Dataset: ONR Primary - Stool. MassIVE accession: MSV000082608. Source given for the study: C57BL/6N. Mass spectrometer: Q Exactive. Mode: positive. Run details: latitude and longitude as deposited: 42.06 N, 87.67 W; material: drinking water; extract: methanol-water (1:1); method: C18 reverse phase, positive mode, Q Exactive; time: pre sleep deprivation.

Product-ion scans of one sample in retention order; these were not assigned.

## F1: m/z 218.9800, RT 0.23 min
218.9836 / 100
190.9886 / 24
200.9728 / 17
162.9937 / 5
134.9988 / 4
84.9597 / 4
172.9780 / 4
191.9895 / 3
201.9739 / 3
153.0093 / 1
182.9614 / 1
116.9883 / 1

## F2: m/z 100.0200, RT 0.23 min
82.0138 / 100
58.9982 / 65
77.0085 / 55
95.0189 / 9
83.0143 / 6
59.9990 / 5
58.9537 / 4

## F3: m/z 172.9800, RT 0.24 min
162.9939 / 100
134.9992 / 29
84.9598 / 27
105.0035 / 24
132.9029 / 22
128.0190 / 21
149.9403 / 17
163.9946 / 17
172.9780 / 17
153.0095 / 16
149.9594 / 14
117.9697 / 14
149.0083 / 13
140.0028 / 12
144.9831 / 11
90.9031 / 10
86.9929 / 9
152.9652 / 8

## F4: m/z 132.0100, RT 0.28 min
100.0244 / 100
117.9905 / 54
58.9538 / 43
118.0349 / 34
90.9033 / 20
82.0139 / 19
72.9374 / 7
77.0086 / 7
99.9799 / 7
114.0401 / 7
91.0240 / 6
101.0251 / 6
108.9902 / 5
127.0009 / 5
71.9522 / 4

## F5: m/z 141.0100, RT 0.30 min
100.0243 / 100
117.9905 / 58
136.0011 / 47
118.0349 / 36
58.9538 / 24
128.0193 / 17
82.0139 / 16
105.0033 / 11
99.9798 / 6
101.0251 / 5
118.9913 / 5
86.9927 / 5

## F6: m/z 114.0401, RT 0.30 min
100.0243 / 100
72.9374 / 36
71.0294 / 19
82.0139 / 17
90.9477 / 15
77.0086 / 14
58.9982 / 9
101.0251 / 8

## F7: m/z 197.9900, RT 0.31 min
179.9811 / 100
197.9916 / 96
100.0243 / 65
118.0349 / 22
84.9597 / 17
82.0139 / 16
174.9750 / 7
180.9821 / 6
156.9648 / 5
147.9914 / 5
102.9704 / 4

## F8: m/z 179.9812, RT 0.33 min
100.0244 / 100
179.9811 / 37
118.0349 / 36
82.0139 / 18
101.0250 / 6

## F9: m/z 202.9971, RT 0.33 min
100.0243 / 100
197.9916 / 81
179.9811 / 74
156.9969 / 31
118.0349 / 28
147.9917 / 22
82.0139 / 21
138.9861 / 10
145.9889 / 8
102.0912 / 6
136.9841 / 6
198.9926 / 5
180.9819 / 5
133.9809 / 4
101.0254 / 4
202.9973 / 4

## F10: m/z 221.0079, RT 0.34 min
197.9917 / 100
179.9811 / 94
100.0244 / 49
118.0350 / 16
82.0139 / 11
198.9924 / 9
202.9967 / 8
180.9826 / 6
221.0085 / 5

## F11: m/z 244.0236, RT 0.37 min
179.9811 / 100
197.9918 / 76
100.0244 / 54
118.0349 / 14
198.9924 / 11
82.0140 / 10
180.9818 / 5

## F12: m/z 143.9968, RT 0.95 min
84.9598 / 100
122.0192 / 51
121.9661 / 49
120.0236 / 35
102.9703 / 19
97.0076 / 14
62.9294 / 9
120.9808 / 6
103.9553 / 4

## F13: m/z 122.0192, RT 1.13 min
122.0193 / 100
97.0076 / 29
84.9599 / 16
62.9295 / 14
100.0244 / 7
116.9662 / 4
78.9972 / 4
99.0033 / 4
79.0182 / 2
102.9703 / 2
104.0087 / 2
60.9868 / 2
79.0542 / 1

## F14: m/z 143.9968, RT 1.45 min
84.9598 / 100
122.0193 / 48
120.0237 / 34
102.9703 / 20
97.0077 / 16
121.9661 / 14
120.9810 / 7

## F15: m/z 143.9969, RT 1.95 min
84.9598 / 100
122.0192 / 63
120.0236 / 39
102.9703 / 20
97.0076 / 19
121.9662 / 13
120.9808 / 8

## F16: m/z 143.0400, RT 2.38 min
120.0236 / 100
84.9598 / 74
97.0076 / 28
102.9703 / 14
102.0130 / 8
78.9972 / 6
60.9580 / 5
120.9809 / 4

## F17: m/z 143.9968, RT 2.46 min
84.9598 / 100
122.0192 / 92
120.0236 / 60
97.0076 / 23
121.9661 / 21
102.9702 / 20
120.9808 / 7
79.0179 / 7
78.9971 / 6

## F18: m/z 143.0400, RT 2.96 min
120.0236 / 100
84.9598 / 42
97.0076 / 26
102.9702 / 10
79.0180 / 8
102.0129 / 8
60.9581 / 7
88.0232 / 5
78.9972 / 5

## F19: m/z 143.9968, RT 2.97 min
122.0192 / 100
84.9598 / 88
120.0236 / 70
97.0076 / 27
121.9661 / 25
102.9702 / 17
79.0180 / 12
120.9808 / 6
62.9294 / 6
60.9581 / 6
78.9971 / 6
88.0235 / 4

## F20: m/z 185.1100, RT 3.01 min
84.9598 / 100
102.9701 / 22
143.9967 / 17
120.9807 / 8
162.0074 / 8

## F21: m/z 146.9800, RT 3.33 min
123.9642 / 100
124.0150 / 50
64.9277 / 24
122.0192 / 15
130.0287 / 13
97.0077 / 13
123.0224 / 7
64.9552 / 5
142.0252 / 5
128.9503 / 5

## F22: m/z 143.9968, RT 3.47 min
122.0192 / 100
84.9598 / 67
120.0237 / 59
121.9662 / 28
97.0076 / 28
102.9702 / 13
60.9581 / 7
62.9295 / 6
78.9971 / 6
79.0180 / 5
120.9809 / 5
102.0130 / 4

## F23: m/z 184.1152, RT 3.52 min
84.9598 / 100
60.9581 / 55
95.0157 / 28
102.9701 / 22
161.0993 / 20
81.0700 / 14
101.9841 / 13
143.9968 / 8
162.0075 / 8
119.9947 / 8
93.0370 / 7
120.9808 / 7
79.0212 / 6
125.9866 / 6
120.9655 / 6
101.9498 / 4

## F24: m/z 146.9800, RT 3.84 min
123.9644 / 100
124.0149 / 39
64.9276 / 14
122.0194 / 13
123.0230 / 11
130.0286 / 6
64.9551 / 5
105.9539 / 5
97.0077 / 5
91.0545 / 4

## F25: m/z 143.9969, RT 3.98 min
122.0193 / 100
84.9599 / 52
120.0237 / 51
79.0181 / 34
121.9662 / 34
97.0077 / 23
88.0232 / 18
102.9704 / 9
60.9582 / 8
62.9295 / 6
70.0129 / 4
78.9972 / 4
56.9652 / 4
120.9807 / 4

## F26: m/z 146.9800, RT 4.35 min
123.9644 / 100
124.0149 / 37
64.9276 / 20
130.0289 / 12
123.0224 / 10
122.0193 / 8
105.9538 / 5
64.9551 / 5

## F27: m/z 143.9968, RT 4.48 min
122.0192 / 100
121.9661 / 44
84.9598 / 41
79.0180 / 41
120.0236 / 40
88.0232 / 21
97.0076 / 19
62.9294 / 8
70.0128 / 8
102.9704 / 7
60.9581 / 6
56.9652 / 5

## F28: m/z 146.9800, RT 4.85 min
123.9644 / 100
124.0148 / 22
64.9277 / 19
122.0193 / 8
105.9537 / 7

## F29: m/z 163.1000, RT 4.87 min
100.0243 / 100
163.0980 / 100
139.9821 / 46
140.0299 / 43
118.0347 / 34
116.9662 / 21
113.9632 / 8
82.0139 / 8
121.9573 / 7
80.9451 / 5
123.0785 / 5

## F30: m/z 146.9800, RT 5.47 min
123.9643 / 100
64.9275 / 23
124.0149 / 14
105.9538 / 8
146.9806 / 5

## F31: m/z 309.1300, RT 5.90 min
263.0937 / 100
286.1098 / 61
268.0991 / 17
243.0677 / 16
72.9375 / 8
281.1048 / 7
90.9478 / 7
245.0846 / 5
287.1119 / 4
99.0839 / 4
306.1496 / 4

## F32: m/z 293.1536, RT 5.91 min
247.1223 / 100
229.1125 / 36
265.1328 / 16
261.3085 / 10
241.0266 / 9
68.0485 / 7
74.0221 / 6

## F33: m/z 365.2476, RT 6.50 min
365.2473 / 100
325.8937 / 5
189.1285 / 4
138.0933 / 4
191.9093 / 4
206.9292 / 4
77.8835 / 4
80.0588 / 4

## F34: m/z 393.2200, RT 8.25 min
329.1772 / 100
347.1880 / 40
309.1499 / 26
307.1344 / 18
311.1660 / 17
327.1609 / 17

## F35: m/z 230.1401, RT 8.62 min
230.1416 / 100
148.0866 / 25
189.1131 / 8
171.0048 / 5
81.0090 / 5

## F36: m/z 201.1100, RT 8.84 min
201.1135 / 100
119.9570 / 14
161.0941 / 13
117.9594 / 12
74.0967 / 12
177.9565 / 9
155.9750 / 7

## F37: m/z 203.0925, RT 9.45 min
113.9636 / 100
131.9742 / 45
72.9374 / 11
154.9906 / 8
90.9477 / 5
163.0977 / 4

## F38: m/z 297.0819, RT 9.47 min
283.0299 / 100
233.8988 / 64
236.9850 / 32
244.8440 / 31
171.0968 / 30
58.9503 / 24
171.9546 / 24
84.0660 / 22
53.9465 / 20

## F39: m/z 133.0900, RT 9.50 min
89.0020 / 100
98.0072 / 66
89.0599 / 33
90.0007 / 25
117.9594 / 25
99.0059 / 22
105.0697 / 5
112.0181 / 4
110.0600 / 4
100.0138 / 4
88.0041 / 4

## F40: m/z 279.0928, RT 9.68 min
279.0929 / 100
219.0568 / 33
243.9583 / 8
204.0439 / 8
235.1383 / 7
65.9053 / 7
54.9592 / 6

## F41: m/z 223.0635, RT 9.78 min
158.9697 / 100
223.0637 / 50
157.9865 / 37
140.9595 / 32
150.1257 / 27
110.9806 / 27
212.9677 / 27
69.0343 / 23
56.9929 / 21

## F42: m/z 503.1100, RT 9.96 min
299.0612 / 100
167.0554 / 77
91.0574 / 46
149.0448 / 31
344.9762 / 21
281.0505 / 15
73.0470 / 15
239.0947 / 13
300.0629 / 13
283.0305 / 13
359.0287 / 12
415.0359 / 9

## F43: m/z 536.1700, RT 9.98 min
299.0612 / 100
167.0555 / 39
149.0449 / 20
91.0574 / 18
73.0471 / 15
344.9765 / 12
300.0619 / 10
281.0506 / 10
239.0949 / 9
415.0368 / 9
359.0284 / 7
225.0429 / 6
283.0299 / 6
223.0638 / 4

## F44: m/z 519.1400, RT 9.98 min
299.0612 / 100
167.0555 / 54
91.0574 / 40
344.9768 / 19
149.0449 / 18
73.0471 / 13
283.0302 / 13
281.0502 / 11
300.0623 / 9
225.0432 / 8
239.0947 / 8
415.0366 / 6
359.0298 / 6

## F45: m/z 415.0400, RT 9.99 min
91.0574 / 100
344.9770 / 95
415.0363 / 44
73.0470 / 40
345.9782 / 8
352.3879 / 6
270.2560 / 6
114.8601 / 6
194.1117 / 5

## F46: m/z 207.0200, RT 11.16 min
115.9641 / 100
133.9746 / 31
184.0016 / 10
165.9909 / 7
156.9903 / 5
116.9719 / 4

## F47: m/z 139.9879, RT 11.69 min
116.9718 / 100
57.9352 / 16
56.0499 / 7
98.9612 / 7
139.9880 / 6

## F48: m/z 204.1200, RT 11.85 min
113.9637 / 100
131.9742 / 43
154.9902 / 10
72.9374 / 8
112.9667 / 8
122.0712 / 8
163.0981 / 4

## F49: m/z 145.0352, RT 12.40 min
122.0192 / 100
84.9598 / 35
121.9662 / 32
97.0076 / 9
102.9703 / 6
62.9294 / 6
